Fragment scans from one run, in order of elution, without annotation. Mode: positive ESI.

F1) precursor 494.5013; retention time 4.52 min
{"peaks": [[406.3978, 100], [407.4020, 33], [477.4739, 33], [494.5015, 30], [478.4772, 12], [423.4244, 5], [72.0493, 4], [408.4046, 4], [479.4776, 2], [184.0536, 2], [424.4250, 2], [437.1872, 2], [463.3853, 1], [105.0420, 1], [319.2264, 1]]}

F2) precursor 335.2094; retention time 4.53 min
{"peaks": [[335.2092, 100], [127.0081, 68], [156.0594, 52], [184.0562, 21], [212.0553, 17], [95.0577, 17], [333.1902, 14], [171.0058, 11], [317.1961, 11], [157.0629, 11], [119.0596, 11], [129.0457, 11], [88.0828, 9], [246.1306, 9], [105.0426, 8], [107.0568, 8], [186.0866, 8], [109.0732, 8], [141.0690, 7], [124.9901, 7], [145.0779, 7], [139.0875, 7]]}

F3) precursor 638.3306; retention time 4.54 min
{"peaks": [[331.1778, 100], [335.2482, 27], [332.1814, 14], [554.2860, 11], [188.0724, 10], [300.0998, 8], [437.1874, 6], [336.2521, 6], [536.2747, 5], [233.0599, 5], [119.0596, 4], [152.0475, 3], [140.0474, 3], [367.1403, 3], [220.0204, 3], [555.2892, 3], [537.2805, 3], [175.0228, 3], [291.1807, 3], [122.0345, 3], [309.1934, 2], [294.0614, 2]]}

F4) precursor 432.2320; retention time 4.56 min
{"peaks": [[119.0598, 100], [135.0565, 70], [107.0589, 26], [120.0633, 10], [136.0602, 7], [129.0305, 5], [91.0255, 4], [111.0174, 4], [147.0420, 4], [105.0427, 3], [108.0620, 3], [133.0403, 3], [83.0195, 2], [281.1241, 2], [117.0438, 2], [84.9982, 1], [315.1839, 1], [95.0574, 1]]}

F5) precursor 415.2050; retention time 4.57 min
{"peaks": [[119.0600, 100], [262.1654, 12], [120.0640, 11], [135.0565, 10], [107.0584, 10], [228.1800, 7], [105.0429, 6], [91.0256, 5], [127.0070, 3], [133.0408, 3], [263.1671, 2], [117.0449, 2], [151.0914, 2], [185.0790, 1], [136.0598, 1], [154.1008, 1], [108.0603, 1], [229.1787, 1], [129.0302, 1], [413.2811, 1], [93.0424, 1]]}

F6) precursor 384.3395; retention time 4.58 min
{"peaks": [[228.1794, 100], [156.1163, 14], [229.1832, 12], [172.1135, 8], [154.0994, 8], [364.2761, 6], [210.1694, 6], [382.2505, 5], [294.2687, 4], [384.3404, 3], [382.3535, 2], [95.0566, 2], [354.2520, 2], [382.3211, 2], [126.1030, 2], [184.1881, 2], [184.1119, 2], [170.1700, 2], [346.2629, 2], [365.3416, 2], [140.0829, 2], [144.0555, 2]]}

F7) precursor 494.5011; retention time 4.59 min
{"peaks": [[406.3977, 100], [477.4737, 35], [407.4012, 31], [494.4995, 29], [478.4759, 13], [423.4252, 4], [408.4059, 4], [72.0492, 4], [424.4276, 2], [351.1622, 2], [479.4806, 2], [112.0854, 1], [463.3876, 1]]}

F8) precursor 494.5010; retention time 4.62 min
{"peaks": [[406.3978, 100], [477.4734, 36], [407.4014, 34], [494.5003, 31], [478.4765, 14], [455.2118, 10], [423.4240, 6], [408.4045, 4], [72.0490, 3], [479.4786, 3], [335.2483, 3], [424.4273, 2], [437.1980, 2], [471.1765, 2], [463.3853, 2], [112.0856, 1], [194.9841, 1], [144.0576, 1], [105.0428, 1]]}

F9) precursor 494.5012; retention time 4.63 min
{"peaks": [[406.3977, 100], [477.4735, 35], [494.5012, 33], [407.4010, 32], [184.0542, 18], [478.4777, 13], [423.4247, 6], [455.2126, 5], [408.4035, 4], [72.0501, 3], [405.2553, 3], [479.4788, 2], [424.4271, 2], [437.1984, 2], [463.3839, 2], [335.2490, 2], [112.0855, 1], [185.0568, 1]]}

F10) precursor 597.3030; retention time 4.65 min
{"peaks": [[337.2640, 100], [338.2674, 25], [154.9883, 17], [263.2228, 7], [98.9562, 6], [95.0573, 5], [261.0231, 5], [173.0006, 5], [335.0634, 4], [109.0743, 3], [81.0400, 3], [339.2699, 3], [245.2111, 3], [123.0918, 3], [317.0529, 3], [121.0757, 3], [135.0927, 2], [133.0768, 2], [149.1100, 2], [93.0416, 2], [107.0588, 2], [161.1107, 2]]}

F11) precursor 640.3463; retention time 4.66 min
{"peaks": [[337.2639, 100], [338.2671, 27], [220.0201, 12], [333.1938, 6], [188.0724, 6], [268.0443, 3], [286.0562, 3], [461.1987, 3], [339.2688, 3], [304.0677, 3], [95.0575, 3], [286.9781, 2], [556.2993, 2], [263.2238, 2], [109.0755, 2], [250.0309, 2], [221.0244, 1], [335.2089, 1], [206.0849, 1], [331.1770, 1], [123.0911, 1], [81.0400, 1]]}

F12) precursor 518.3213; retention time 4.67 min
{"peaks": [[184.0537, 100], [337.2647, 32], [104.0800, 25], [518.3196, 13], [185.0565, 7], [124.9749, 6], [86.0675, 5], [500.3065, 4], [515.3776, 4], [95.0580, 3], [236.1325, 3], [258.0972, 3], [166.0427, 2], [516.3907, 2], [335.2491, 2], [338.2660, 2], [121.0757, 2], [144.0571, 2], [105.0434, 2], [81.0401, 2], [353.1621, 2], [127.0066, 2]]}

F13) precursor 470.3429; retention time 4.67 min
{"peaks": [[236.1335, 100], [470.3424, 32], [237.1370, 12], [452.3303, 8], [144.0786, 5], [453.3344, 3], [162.0904, 2], [380.3787, 2], [132.0778, 2], [144.0569, 2], [431.2096, 2], [311.2480, 1], [105.0423, 1], [137.0728, 1], [442.3262, 1], [217.1035, 1], [238.1365, 1], [381.3848, 1], [86.0670, 1], [415.2423, 1], [93.0404, 1]]}

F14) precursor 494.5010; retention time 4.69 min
{"peaks": [[406.3976, 100], [477.4737, 35], [494.5004, 31], [407.4009, 31], [478.4764, 13], [423.4244, 6], [72.0492, 4], [408.4058, 3], [424.4288, 2], [184.0543, 2], [479.4802, 2], [405.2552, 2], [112.0858, 1]]}

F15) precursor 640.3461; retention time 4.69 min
{"peaks": [[337.2638, 100], [338.2667, 24], [556.3016, 19], [220.0207, 13], [188.0731, 12], [152.0478, 7], [538.2900, 7], [557.3033, 5], [230.0782, 4], [122.0347, 4], [186.0565, 4], [206.0842, 4], [604.3228, 3], [586.3134, 3], [186.0866, 3], [294.0617, 3], [339.2720, 3], [140.0468, 3], [539.2916, 2], [170.0612, 2], [204.0679, 2], [286.0540, 2]]}

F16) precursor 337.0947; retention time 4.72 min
{"peaks": [[136.9071, 100], [337.0938, 73], [154.9190, 60], [228.9618, 46], [210.9494, 39], [172.9323, 38], [192.9387, 35], [164.0852, 30], [239.9783, 25], [190.9440, 22], [95.0563, 21], [221.9671, 16], [197.9646, 16], [179.9538, 14], [257.9893, 14], [118.8941, 13], [107.0584, 13], [335.2088, 12], [105.0427, 12], [246.9723, 12], [127.0067, 12], [121.0735, 12]]}

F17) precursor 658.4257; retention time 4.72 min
{"peaks": [[457.2273, 100], [230.0794, 57], [337.2635, 55], [569.3373, 35], [473.1933, 34], [626.3059, 31], [186.0870, 28], [571.3533, 23], [228.0680, 21], [204.0696, 19], [458.2286, 19], [578.4119, 18], [439.2162, 17], [185.0777, 17], [290.0275, 15], [317.1985, 14], [570.3407, 13], [656.4060, 13], [338.2664, 13], [556.2999, 13], [614.4340, 12], [455.1823, 11]]}

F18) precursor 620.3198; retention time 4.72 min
{"peaks": [[540.0035, 100], [337.2630, 65], [477.9854, 38], [186.0565, 35], [558.0132, 32], [455.9846, 22], [475.9881, 19], [393.9631, 18], [338.2684, 16], [522.2961, 14], [541.0040, 11], [415.9675, 11], [413.9707, 10], [323.2466, 9], [289.9330, 7], [351.9517, 7], [331.9433, 7], [333.9380, 6], [187.0579, 6], [457.9769, 6], [473.1937, 6], [395.9580, 5]]}

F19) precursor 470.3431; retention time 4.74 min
{"peaks": [[236.1335, 100], [470.3430, 64], [452.3318, 15], [237.1369, 12], [453.3356, 6], [144.0788, 5], [380.3811, 2], [309.2287, 2], [408.3379, 2], [162.0893, 1], [95.0569, 1], [454.3398, 1], [144.0590, 1], [238.1392, 1]]}

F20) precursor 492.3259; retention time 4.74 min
{"peaks": [[406.3979, 100], [477.4733, 37], [405.2542, 31], [407.4005, 21], [478.4766, 9], [406.2577, 8], [184.0536, 7], [423.4255, 7], [492.3246, 5], [389.2589, 5], [72.0493, 3], [408.4059, 2], [104.0802, 2], [112.0863, 1], [407.2604, 1], [390.2622, 1], [433.2518, 1], [424.4298, 1], [476.4877, 1]]}

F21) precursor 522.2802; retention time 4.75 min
{"peaks": [[337.2634, 100], [338.2669, 27], [154.9885, 15], [350.2596, 14], [172.9999, 14], [98.9566, 11], [263.2223, 11], [88.0099, 10], [127.0074, 8], [95.0570, 8], [480.3232, 6], [106.0221, 5], [109.0738, 5], [245.2110, 5], [351.2613, 4], [81.0402, 4], [184.0527, 4], [135.0929, 4], [121.0739, 4], [339.2698, 4], [123.0923, 3], [264.2263, 3]]}

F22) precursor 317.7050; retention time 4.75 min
{"peaks": [[127.0075, 100], [171.0017, 17], [139.0878, 8], [128.0105, 8], [230.0786, 8], [186.0870, 7], [181.1031, 6], [152.9891, 5], [267.1004, 5], [95.0571, 5], [69.0381, 4], [145.0206, 4], [249.2057, 4], [143.0045, 4], [165.1062, 4], [129.0040, 3], [133.0775, 3], [121.0763, 3], [147.0926, 3], [81.0404, 3], [109.0761, 3], [151.0904, 3]]}

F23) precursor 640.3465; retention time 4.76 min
{"peaks": [[331.1779, 100], [337.2643, 96], [186.0570, 60], [556.3014, 35], [333.1923, 25], [204.0689, 24], [338.2682, 23], [188.0731, 22], [332.1816, 20], [538.2907, 18], [140.0471, 13], [557.3049, 11], [220.0204, 11], [294.0607, 11], [168.0448, 10], [122.0346, 10], [594.4109, 7], [539.2936, 6], [187.0610, 6], [152.0492, 6], [170.0605, 5], [206.0838, 5]]}

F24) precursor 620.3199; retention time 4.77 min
{"peaks": [[186.0568, 100], [337.2642, 30], [168.0447, 15], [187.0605, 10], [338.2673, 7], [556.3017, 6], [540.0053, 6], [122.0349, 5], [538.2914, 5], [140.0473, 5], [220.0204, 4], [294.0618, 3], [477.9866, 2], [557.3037, 2], [539.2946, 2], [276.0512, 2], [169.0483, 1], [97.0008, 1], [558.0168, 1], [393.9622, 1], [475.9897, 1], [188.0629, 1]]}

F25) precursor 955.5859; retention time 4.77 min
{"peaks": [[337.2642, 100], [338.2683, 24], [184.0541, 11], [478.2904, 9], [520.3365, 6], [479.2941, 4], [339.2693, 3], [521.3381, 2], [542.3162, 1], [556.2998, 1], [216.0464, 1], [306.2650, 1]]}

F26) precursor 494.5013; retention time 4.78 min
{"peaks": [[406.3978, 100], [477.4737, 36], [407.4016, 33], [494.5005, 29], [478.4773, 11], [423.4245, 6], [72.0494, 4], [408.4049, 4], [405.2546, 4], [184.0537, 3], [408.3042, 3], [236.1345, 3], [479.4799, 2], [112.0857, 1], [424.4268, 1], [390.2927, 1], [473.1917, 1]]}

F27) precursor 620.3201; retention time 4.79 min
{"peaks": [[186.0568, 100], [337.2642, 32], [540.0056, 21], [168.0443, 15], [187.0604, 10], [477.9841, 7], [338.2671, 7], [558.0146, 6], [556.3016, 5], [140.0470, 5], [122.0351, 5], [393.9631, 4], [538.2924, 4], [455.9817, 4], [475.9865, 4], [220.0211, 4], [415.9672, 3], [294.0613, 3], [541.0071, 3], [413.9704, 2], [557.3062, 2], [578.4680, 2]]}

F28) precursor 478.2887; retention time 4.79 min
{"peaks": [[337.2637, 100], [338.2677, 24], [475.3861, 23], [476.3884, 11], [306.2671, 9], [95.0570, 6], [184.0536, 5], [109.0742, 4], [263.2218, 3], [123.0920, 3], [393.2523, 3], [133.0769, 3], [81.0396, 3], [173.0004, 3], [107.0598, 3], [105.0430, 3], [307.2716, 3], [121.0744, 3], [339.2704, 3], [154.9893, 2], [459.1866, 2], [149.1096, 2]]}

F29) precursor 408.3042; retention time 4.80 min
{"peaks": [[390.2931, 100], [408.3040, 63], [391.2957, 34], [362.2982, 10], [292.2151, 9], [208.1888, 5], [278.1999, 4], [372.2819, 4], [392.2989, 4], [304.1801, 3], [320.2128, 3], [366.2947, 3], [308.2099, 3], [127.0076, 2], [363.2984, 2], [293.2176, 2], [95.0577, 2], [302.1984, 2], [139.0902, 2], [348.2819, 2], [137.0716, 2], [151.0887, 2]]}

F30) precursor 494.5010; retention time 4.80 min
{"peaks": [[236.1337, 100], [406.3976, 11], [478.3486, 11], [237.1370, 10], [477.4739, 4], [144.0789, 3], [494.5006, 3], [407.4016, 3], [479.3520, 3], [162.0911, 2], [478.4770, 1]]}

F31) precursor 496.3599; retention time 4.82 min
{"peaks": [[236.1337, 100], [496.3595, 37], [237.1370, 12], [406.3982, 9], [478.3487, 9], [457.2285, 4], [144.0789, 3], [477.4740, 3], [479.3522, 3], [494.5008, 3], [473.1935, 3], [407.4009, 2], [162.0913, 2], [238.1386, 1], [337.2639, 1], [478.4775, 1]]}

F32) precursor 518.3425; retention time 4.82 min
{"peaks": [[431.2712, 100], [184.0538, 94], [432.2751, 28], [415.2759, 18], [518.3418, 17], [416.2780, 5], [185.0566, 5], [433.2762, 5], [124.9748, 4], [86.0668, 3], [473.1908, 2], [174.1290, 2], [337.2652, 2], [104.0807, 2], [459.2691, 2]]}

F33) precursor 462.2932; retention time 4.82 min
{"peaks": [[182.0380, 100], [337.2634, 28], [126.0060, 13], [165.0105, 12], [164.0262, 12], [338.2676, 10], [444.2798, 8], [183.0417, 7], [108.9783, 6], [136.9771, 6], [351.2893, 4], [352.3007, 3], [81.0388, 2], [95.0561, 2], [109.0732, 2], [107.0585, 2], [445.2862, 2], [121.0755, 2], [133.0777, 2], [135.0920, 2], [228.1778, 2], [107.9949, 2]]}

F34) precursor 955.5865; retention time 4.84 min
{"peaks": [[337.2643, 100], [478.2885, 100], [460.2777, 28], [479.2921, 27], [338.2674, 21], [520.3372, 18], [461.2814, 7], [306.2670, 7], [521.3406, 6], [263.2232, 5], [216.0466, 5], [417.2341, 4], [480.2955, 4], [184.0541, 4], [339.2708, 3], [104.0800, 2], [154.9884, 2], [542.3188, 2], [198.0345, 2], [307.2719, 1], [245.2127, 1], [142.0035, 1]]}

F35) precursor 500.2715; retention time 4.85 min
{"peaks": [[457.2280, 100], [236.1332, 56], [237.1373, 32], [497.3634, 30], [337.2645, 28], [458.2314, 27], [194.9838, 19], [385.2771, 18], [439.2162, 15], [500.2696, 12], [120.9407, 12], [168.0577, 12], [295.2258, 11], [498.3682, 11], [262.1641, 10], [377.2546, 8], [386.2833, 8], [313.2629, 7], [338.2668, 7], [479.3508, 6], [238.1377, 5], [459.2351, 5]]}

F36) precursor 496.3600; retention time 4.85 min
{"peaks": [[406.3978, 100], [236.1337, 38], [477.4737, 34], [494.5004, 31], [407.4014, 29], [496.3590, 20], [478.4764, 12], [423.4244, 6], [237.1366, 5], [408.4051, 4], [478.3490, 4], [457.2284, 4], [72.0496, 4], [385.2753, 2], [479.4803, 2], [144.0789, 2], [313.2631, 2], [479.3500, 2], [337.2651, 1], [112.0869, 1], [424.4270, 1], [162.0907, 1]]}

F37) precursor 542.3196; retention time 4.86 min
{"peaks": [[483.2444, 100], [104.0797, 38], [484.2482, 29], [146.9591, 22], [184.0538, 15], [542.3193, 14], [337.2638, 12], [86.0668, 5], [485.2502, 4], [338.2682, 3], [105.0828, 3], [439.2177, 2], [473.1923, 2], [144.0793, 2], [359.2479, 1], [502.3283, 1], [176.9718, 1], [124.9744, 1]]}

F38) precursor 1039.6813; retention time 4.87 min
{"peaks": [[520.3379, 100], [521.3414, 27], [184.0532, 25], [104.0796, 16], [518.3422, 15], [542.3194, 11], [1039.6786, 9], [531.2672, 7], [519.3475, 6], [543.3205, 5], [502.3268, 5], [522.3438, 4], [483.2415, 4], [337.2636, 3], [431.2728, 3], [496.3617, 3], [532.2765, 3], [503.3255, 2], [185.0566, 1], [534.3580, 1], [627.3415, 1], [544.3450, 1]]}

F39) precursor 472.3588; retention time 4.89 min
{"peaks": [[236.1336, 100], [472.3589, 39], [237.1368, 13], [454.3481, 9], [144.0786, 4], [144.0580, 3], [455.3506, 3], [162.0909, 2], [238.1396, 1], [326.2228, 1]]}

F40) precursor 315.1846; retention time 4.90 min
{"peaks": [[187.0922, 100], [282.0762, 33], [271.1922, 23], [149.0739, 20], [175.0913, 20], [213.1100, 18], [171.0603, 16], [199.0934, 14], [315.1832, 12], [188.0960, 11], [196.9826, 11], [147.0577, 11], [157.0442, 10], [189.1074, 8], [127.0068, 8], [131.0626, 8], [209.1147, 8], [211.9936, 8], [284.0755, 7], [201.1083, 7], [95.0570, 7], [159.0953, 6]]}

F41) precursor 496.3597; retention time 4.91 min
{"peaks": [[236.1337, 100], [496.3594, 66], [406.3977, 61], [477.4740, 21], [407.4018, 17], [494.5005, 17], [478.3482, 14], [237.1369, 12], [407.2698, 12], [184.0534, 6], [478.4781, 6], [144.0789, 5], [479.3535, 4], [423.4245, 3], [408.2741, 3], [72.0491, 3], [391.2751, 2], [408.4047, 2], [494.3405, 2], [238.1388, 2], [434.3574, 2], [162.0912, 1]]}

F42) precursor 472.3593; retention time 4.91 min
{"peaks": [[236.1337, 100], [472.3594, 35], [237.1367, 13], [454.3467, 9], [144.0787, 4], [455.3509, 3], [162.0915, 3], [238.1394, 2], [144.0577, 1], [311.2474, 1]]}

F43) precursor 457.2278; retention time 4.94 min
{"peaks": [[337.2636, 100], [338.2672, 25], [120.9406, 20], [457.2262, 15], [95.0578, 10], [194.9844, 9], [109.0747, 8], [359.2460, 7], [339.2701, 7], [313.2632, 7], [81.0399, 6], [121.0762, 5], [133.0770, 5], [135.0922, 4], [147.0936, 4], [97.0732, 4], [136.9067, 4], [263.2227, 4], [123.0919, 4], [119.0598, 4], [105.0425, 3], [107.0587, 3]]}

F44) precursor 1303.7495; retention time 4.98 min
{"peaks": [[337.2641, 100], [263.2233, 69], [417.2335, 66], [154.9884, 36], [338.2675, 21], [245.2114, 18], [418.2372, 15], [264.2266, 13], [173.0007, 11], [435.2446, 5], [246.2151, 3], [339.2711, 3], [151.1258, 2], [419.2401, 2], [165.1425, 2], [98.9564, 2], [869.4991, 2], [155.9917, 1], [137.1088, 1], [436.2494, 1], [265.2299, 1], [149.1102, 1]]}

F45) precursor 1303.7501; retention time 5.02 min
{"peaks": [[337.2640, 100], [263.2230, 72], [417.2334, 66], [154.9883, 40], [338.2673, 21], [245.2113, 19], [418.2371, 16], [264.2267, 14], [173.0004, 13], [435.2441, 5], [246.2149, 4], [339.2701, 3], [419.2400, 3], [98.9563, 3], [151.1257, 3], [165.1424, 2], [869.4976, 2], [137.1086, 2], [436.2479, 1], [265.2299, 1], [163.1272, 1], [149.1103, 1]]}

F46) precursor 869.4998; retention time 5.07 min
{"peaks": [[337.2640, 100], [263.2228, 56], [154.9884, 44], [338.2670, 24], [245.2114, 19], [173.0005, 14], [264.2264, 13], [417.2329, 13], [98.9560, 7], [246.2142, 4], [418.2359, 3], [151.1257, 3], [95.0576, 3], [339.2704, 3], [149.1091, 3], [163.1267, 3], [161.1101, 3], [137.1094, 3], [165.1429, 2], [109.0742, 2], [121.0760, 2], [123.0922, 2]]}

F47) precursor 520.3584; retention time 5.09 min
{"peaks": [[433.2868, 100], [434.2905, 30], [520.3580, 21], [417.2911, 16], [184.0538, 11], [418.2946, 5], [435.2934, 4], [461.2829, 3], [104.0798, 2], [174.1285, 2], [462.2863, 1]]}

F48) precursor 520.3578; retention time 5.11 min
{"peaks": [[433.2871, 100], [184.0539, 44], [434.2906, 30], [520.3577, 21], [417.2916, 16], [104.0800, 11], [418.2951, 5], [435.2930, 4], [461.2827, 3], [124.9752, 3], [86.0670, 2], [504.3425, 2], [185.0568, 2], [339.2792, 2], [174.1286, 1], [258.0964, 1]]}

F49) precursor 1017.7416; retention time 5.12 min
{"peaks": [[520.3585, 100], [521.3622, 30], [433.2872, 21], [522.3565, 16], [417.2910, 6], [434.2913, 5], [523.3584, 3], [1017.7407, 2], [184.0541, 2], [461.2816, 2], [498.3748, 2], [418.2950, 1], [104.0801, 1]]}

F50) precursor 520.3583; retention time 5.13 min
{"peaks": [[433.2868, 100], [434.2907, 31], [520.3580, 19], [184.0538, 15], [417.2909, 15], [418.2957, 5], [435.2926, 4], [104.0796, 4], [461.2817, 3], [174.1286, 1], [185.0568, 1]]}

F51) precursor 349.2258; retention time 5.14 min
{"peaks": [[349.2246, 100], [191.1622, 8], [109.0395, 7], [105.0398, 6], [209.1152, 6], [203.0886, 6], [347.2592, 6], [121.0764, 5], [107.0591, 5], [159.0972, 5], [333.1591, 5]]}

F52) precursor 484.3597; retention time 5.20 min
{"peaks": [[222.1173, 100], [199.0549, 96], [236.1337, 82], [299.1491, 77], [484.3585, 76], [130.0613, 48], [176.1078, 37], [84.0513, 26], [399.2414, 26], [101.0693, 23], [88.0825, 19], [142.9870, 15], [468.3665, 14], [325.2025, 14], [102.0272, 14], [312.1856, 13], [144.0790, 11], [317.2331, 10], [481.4052, 10], [351.1765, 10], [127.0077, 10], [317.1987, 10]]}

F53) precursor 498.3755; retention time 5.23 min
{"peaks": [[236.1338, 100], [498.3751, 68], [407.4012, 20], [480.3641, 15], [237.1371, 12], [478.4769, 6], [481.3685, 5], [144.0791, 5], [495.5041, 5], [406.3987, 4], [408.4055, 4], [337.2651, 2], [262.1677, 2], [479.4813, 2], [436.3725, 1], [238.1378, 1], [162.0909, 1], [496.3655, 1], [495.3914, 1], [496.5071, 1]]}

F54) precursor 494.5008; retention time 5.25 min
{"peaks": [[406.3976, 100], [236.1336, 69], [477.4741, 38], [407.4014, 34], [494.4998, 33], [409.2856, 23], [478.4766, 14], [480.3653, 13], [423.4241, 6], [393.2910, 5], [72.0496, 5], [410.2873, 4], [408.4036, 4], [237.1353, 3], [337.2627, 3], [479.4790, 3], [144.0785, 3], [424.4254, 2], [109.0742, 2], [371.2075, 2], [162.0918, 1], [481.3707, 1]]}

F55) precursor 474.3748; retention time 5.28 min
{"peaks": [[236.1337, 100], [474.3744, 60], [456.3634, 14], [237.1372, 13], [144.0789, 6], [457.3669, 5], [471.3961, 3], [313.2629, 2], [238.1404, 2], [412.3709, 2], [162.0917, 1], [218.1211, 1]]}

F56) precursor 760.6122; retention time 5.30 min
{"peaks": [[760.6115, 100], [498.3755, 46], [499.3798, 14], [236.1335, 10], [480.3641, 9], [339.2788, 6], [337.2632, 5], [173.0960, 3], [279.2190, 3], [351.2420, 3], [141.0685, 3], [481.3671, 2], [500.3828, 2], [141.1034, 2], [154.9872, 2], [144.0789, 2], [263.2223, 2], [489.3514, 2], [184.0545, 2], [155.0851, 1], [95.0573, 1], [317.1983, 1]]}

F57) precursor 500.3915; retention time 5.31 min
{"peaks": [[236.1337, 100], [500.3911, 35], [237.1370, 12], [482.3800, 9], [498.3755, 5], [144.0790, 4], [483.3838, 3], [162.0912, 2], [238.1392, 1], [480.3633, 1]]}

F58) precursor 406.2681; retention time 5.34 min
{"peaks": [[406.2672, 100], [342.2675, 48], [343.2719, 12], [391.2444, 9], [192.1171, 8], [136.0502, 5], [258.1707, 4], [164.0834, 4], [286.2014, 4], [143.0626, 4], [159.0947, 4], [145.0777, 3], [157.0785, 3], [131.0618, 3], [108.0154, 3], [315.2413, 3], [185.1120, 3], [169.0817, 3], [237.1488, 3], [183.0978, 3], [195.0981, 2], [88.0829, 2]]}

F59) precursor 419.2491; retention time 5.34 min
{"peaks": [[154.9883, 100], [98.9563, 39], [135.0926, 16], [95.0572, 14], [121.0753, 10], [109.0740, 8], [265.2396, 8], [93.0411, 7], [81.0407, 7], [247.2273, 7], [83.0557, 6], [105.0422, 5], [149.1095, 5], [266.2399, 3], [123.0918, 3], [107.0606, 3], [155.9914, 3], [416.3046, 3], [165.1424, 3], [97.0741, 3], [97.0385, 2], [96.0604, 2]]}

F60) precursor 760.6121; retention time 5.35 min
{"peaks": [[760.6113, 100], [498.3758, 47], [303.2199, 34], [499.3795, 15], [236.1333, 12], [321.2313, 10], [304.2230, 9], [480.3640, 8], [319.2144, 6], [406.2690, 4], [285.2088, 3], [322.2343, 3], [500.3817, 3], [481.3677, 3], [343.2145, 2], [144.0786, 2], [465.2926, 2], [459.2444, 2], [275.2245, 2], [237.1355, 1], [460.2443, 1], [489.3523, 1]]}

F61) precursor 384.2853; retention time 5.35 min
{"peaks": [[320.2831, 100], [321.2879, 24], [105.0098, 15], [88.0828, 12], [122.0389, 6], [303.2222, 5], [81.0403, 3], [95.0565, 3], [136.9064, 3], [119.0579, 3], [173.1103, 3], [133.0752, 2], [93.0407, 2], [228.9600, 2], [191.1272, 2], [105.0423, 2], [183.1172, 2], [261.2087, 2], [135.0941, 2], [90.0262, 2], [154.9192, 2], [304.2258, 2]]}

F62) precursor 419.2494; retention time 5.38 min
{"peaks": [[154.9883, 100], [144.0573, 67], [98.9561, 39], [105.0422, 27], [353.1900, 20], [124.0135, 16], [135.0931, 15], [81.0401, 11], [356.2851, 11], [95.0580, 11], [371.2026, 10], [122.0719, 10], [121.0758, 9], [265.2383, 9], [335.1793, 8], [109.0736, 8], [236.1346, 7], [97.0726, 7], [83.0560, 7], [145.0617, 6], [149.1088, 6], [247.2275, 5]]}

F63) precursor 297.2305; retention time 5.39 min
{"peaks": [[183.1181, 100], [95.0569, 25], [169.1380, 24], [109.0739, 15], [81.0393, 13], [251.2218, 10], [184.1218, 10], [121.0762, 7], [93.0413, 6], [97.0733, 5], [113.0337, 5], [141.1042, 4], [107.0577, 4], [79.0232, 4], [135.0925, 4], [123.0910, 4], [83.0552, 3], [151.1259, 3], [67.0238, 3], [170.1414, 3], [71.0531, 3], [149.1069, 2]]}

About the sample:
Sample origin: Boletus fibrillosus
MS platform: impact HD
Setting: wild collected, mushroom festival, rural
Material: mushroom fruiting body tissue
Extract: methanol
Dataset: Mount Pisgah Mushrooms 2019 Samples
